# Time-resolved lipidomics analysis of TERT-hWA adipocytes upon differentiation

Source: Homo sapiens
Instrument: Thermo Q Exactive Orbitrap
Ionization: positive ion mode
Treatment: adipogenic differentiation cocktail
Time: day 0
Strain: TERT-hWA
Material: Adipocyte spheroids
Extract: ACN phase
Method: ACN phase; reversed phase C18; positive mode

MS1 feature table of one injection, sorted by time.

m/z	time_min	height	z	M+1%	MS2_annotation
600.4688	28.37	1.7e5	-	-
414.3133	28.37	1.6e5	-	-
269.2478	28.50	2.0e5	-	-
363.1719	28.63	2.0e5	-	-
329.1575	28.67	1.7e5	-	-
562.3664	28.72	1.9e5	1	37
483.4094	28.72	1.7e5	-	-
286.9585	28.81	1.4e6	-	-
331.0024	28.81	9.2e5	-	-
264.2537	28.81	2.5e5	-	-
556.4428	28.81	2.4e5	-	-
299.1469	28.81	1.8e5	-	-
341.1575	28.81	1.6e5	-	-
287.2219	28.85	4.7e5	-	-
545.3399	28.85	3.7e5	-	-
330.9002	28.89	1.8e5	-	-
464.3742	28.98	2.3e5	-	-
259.1907	29.07	5.4e5	-	-
570.4586	29.25	3.2e5	-	-	C29H64NO9+
318.1914	29.33	2.3e5	-	-
281.2477	29.33	1.6e5	-	-
330.0088	29.47	2.9e5	-	-
764.5750	29.47	2.6e5	-	-
378.2127	29.47	1.6e5	-	-
438.3796	29.64	6.0e5	-	-	C23H52NO6+
265.2166	29.64	1.9e5	-	-
584.4740	29.64	1.7e5	-	-
342.8690	29.73	2.0e5	-	-
279.2321	30.12	1.6e5	-	-
251.0004	30.17	2.1e5	-	-
410.8567	30.21	2.6e5	-	-
553.4599	30.30	7.5e5	-	-
540.4478	30.30	2.2e5	1	35
291.2532	30.30	2.2e5	-	-
331.2027	30.34	2.5e5	-	-
289.2740	30.43	2.6e5	-	-
369.8881	30.78	1.6e5	-	-
313.1929	30.96	5.4e5	-	-
275.2585	30.96	2.6e5	-	-
468.3903	31.09	3.4e5	-	-
281.1735	31.14	1.8e5	-	-
330.2195	31.31	2.7e5	-	-
399.2297	31.40	3.1e5	-	-
336.1290	31.40	2.7e5	-	-
271.1460	31.53	4.3e5	-	-
272.1495	31.58	1.8e5	-	-
267.1206	31.67	2.0e5	-	-
482.4059	31.71	5.4e5	-	-	C25H56NO7+
349.0604	31.71	1.6e5	-	-
614.4846	31.75	2.2e5	-	-
441.2982	31.80	3.4e5	-	-	C26H42NaO4+
284.9104	31.80	3.3e5	-	-
260.1860	31.80	1.6e5	-	-
466.8755	31.80	1.6e5	-	-
327.1417	31.84	2.0e5	-	-
313.1623	31.93	1.6e5	-	-
269.1363	31.97	2.2e5	-	-
311.1469	31.97	2.1e5	-	-
393.2988	32.02	3.4e5	-	-
348.9904	32.02	2.4e5	-	-
271.1155	32.02	2.1e5	-	-
415.2730	32.02	1.8e5	-	-
252.9975	32.02	1.6e5	-	-
383.2045	32.06	7.1e5	-	-
554.4632	32.06	2.9e5	-	-
526.4323	32.11	4.4e5	-	-	C27H60NO8+
437.8757	32.11	2.0e5	-	-
285.1312	32.11	1.8e5	-	-
350.9874	32.15	2.3e5	-	-
301.1413	32.19	2.4e6	-	-
425.2153	32.24	2.0e5	-	-
335.1256	32.28	1.2e6	-	-
302.1448	32.42	4.6e5	-	-
309.2040	32.42	2.5e5	-	-
412.8537	32.46	1.7e5	-	-
311.9294	32.50	2.1e5	-	-
352.8978	32.55	8.9e5	-	-
340.9291	32.55	5.4e5	-	-
408.9167	32.55	4.0e5	-	-
272.9417	32.55	3.7e5	-	-
354.8947	32.55	2.8e5	-	-
420.8854	32.59	1.0e6	1	6
488.8731	32.59	9.1e5	-	-
556.8606	32.59	7.4e5	-	-
624.8480	32.59	5.8e5	-	-
692.8353	32.59	5.2e5	-	-
299.1105	32.59	5.1e5	1	13
760.8228	32.59	4.2e5	-	-
255.0590	32.59	4.0e5	-	-
447.9046	32.59	3.8e5	-	-
326.3785	32.59	3.7e5	1	21
515.8923	32.59	3.7e5	-	-
379.9169	32.59	3.6e5	-	-
828.8099	32.59	3.3e5	-	-
476.9044	32.59	3.3e5	1	25
544.8919	32.59	3.2e5	1	21
765.8375	32.59	2.9e5	-	-
731.8436	32.59	2.8e5	-	-
583.8797	32.59	2.6e5	-	-
490.8699	32.59	2.4e5	-	-
896.7969	32.59	2.4e5	-	-
612.8791	32.59	2.4e5	-	-
558.8575	32.59	2.3e5	-	-
680.8667	32.59	2.0e5	-	-
964.7847	32.59	2.0e5	-	-
269.2096	32.59	2.0e5	-	-
663.8556	32.59	2.0e5	-	-
651.8674	32.59	1.8e5	-	-
1032.7707	32.59	1.7e5	-	-
626.8451	32.59	1.7e5	-	-
748.8544	32.59	1.7e5	-	-
719.8546	32.59	1.6e5	-	-
362.9264	32.64	1.8e7	1	6
430.9141	32.64	1.7e7	1	7
498.9016	32.64	1.3e7	1	8
566.8891	32.64	9.1e6	1	9
294.9391	32.64	9.0e6	1	5
634.8765	32.64	7.5e6	1	11
702.8638	32.64	6.2e6	1	13
770.8513	32.64	5.0e6	1	14
838.8387	32.64	3.9e6	1	13
906.8262	32.64	2.7e6	1	15
974.8137	32.64	2.1e6	1	16
736.8576	32.64	1.7e6	1	10
1042.8014	32.64	1.3e6	1	18
804.8450	32.64	1.3e6	1	19
668.8703	32.64	1.3e6	1	9
872.8323	32.64	1.1e6	1	14
1110.7889	32.64	1.0e6	1	19
940.8199	32.64	8.6e5	-	-
273.1675	32.64	7.4e5	1	10
1178.7768	32.64	6.6e5	-	-
1008.8076	32.64	6.0e5	-	-
600.8828	32.64	4.9e5	-	-
737.3592	32.64	4.7e5	-	-
324.2171	32.64	4.4e5	1	19
1076.7953	32.64	4.2e5	-	-
839.3403	32.64	3.9e5	2	131
703.3655	32.64	3.4e5	-	-
805.3465	32.64	3.3e5	2	76
1144.7828	32.64	3.2e5	-	-
771.3531	32.64	3.2e5	-	-
669.3718	32.64	3.2e5	-	-
907.3278	32.64	3.1e5	2	133
873.3340	32.64	2.7e5	2	56
799.8310	32.64	2.6e5	-	-
941.3216	32.64	2.4e5	-	-
697.8496	32.64	2.4e5	-	-
833.8247	32.64	2.3e5	-	-
975.3150	32.64	2.3e5	2	141
1009.3098	32.64	1.9e5	-	-
635.3778	32.64	1.7e5	-	-
1077.2975	32.64	1.7e5	-	-
300.8955	32.68	8.8e5	-	-
378.9005	32.68	8.2e5	-	-
368.8829	32.68	7.7e5	-	-
446.8881	32.68	7.4e5	-	-
436.8707	32.68	6.1e5	-	-
514.8759	32.68	6.0e5	-	-
504.8584	32.68	5.2e5	-	-
310.9129	32.68	4.9e5	-	-
582.8631	32.68	4.3e5	-	-
572.8462	32.68	3.8e5	-	-
640.8336	32.68	3.6e5	-	-
650.8507	32.68	3.0e5	-	-
351.0995	32.68	2.9e5	1	24
718.8381	32.68	2.7e5	-	-
708.8207	32.68	2.7e5	-	-
776.8074	32.68	2.2e5	-	-
841.8159	32.68	2.2e5	-	-
880.8197	32.68	2.1e5	-	-
846.8262	32.68	2.0e5	-	-
812.8325	32.68	2.0e5	-	-
744.8449	32.68	2.0e5	2	52
844.7944	32.68	1.9e5	-	-
786.8257	32.68	1.8e5	-	-
778.8387	32.68	1.8e5	-	-
807.8226	32.68	1.7e5	-	-
710.8510	32.68	1.7e5	-	-
739.8350	32.68	1.6e5	-	-
271.0331	32.81	1.8e5	-	-
